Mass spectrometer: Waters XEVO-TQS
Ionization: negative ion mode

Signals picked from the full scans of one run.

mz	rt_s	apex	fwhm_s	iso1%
159.361	389	6.1e6	59	-
62.275	389	5.8e6	10	-
161.666	389	5.6e6	14	-
232.169	389	4.9e6	53	-
257.718	389	4.2e6	24	-
455.629	392	3.0e7	8	-
327.896	392	2.9e7	8	-
454.669	392	2.9e7	12	-
455.693	392	2.7e7	8	-
327.960	392	2.5e7	6	-
328.216	392	2.4e7	10	-
328.024	392	2.3e7	8	-
328.536	392	2.0e7	6	-
328.152	392	2.0e7	8	-
328.408	392	1.9e7	12	-
328.600	392	1.6e7	14	-
255.797	392	8.4e6	24	-
255.989	392	7.0e6	14	-
255.669	392	6.3e6	10	-
454.733	394	3.1e7	12	-
328.280	394	2.2e7	8	-
454.605	394	2.0e7	10	-
455.757	394	2.0e7	10	-
328.472	394	1.8e7	8	-
328.344	394	1.6e7	12	-
162.050	394	8.2e6	39	-
392.884	394	8.0e6	8	-
257.846	396	6.2e6	18	-
248.049	396	4.1e6	20	-
234.282	398	1.6e7	69	-
226.470	402	4.7e6	14	-
469.266	406	2.2e7	6	-
468.882	406	2.1e7	8	-
469.202	406	2.0e7	10	-
469.138	406	1.7e7	10	-
468.946	406	1.7e7	12	-
468.754	406	1.6e7	10	-
469.074	406	1.6e7	10	-
469.010	406	1.4e7	12	-
468.690	406	1.2e7	10	-
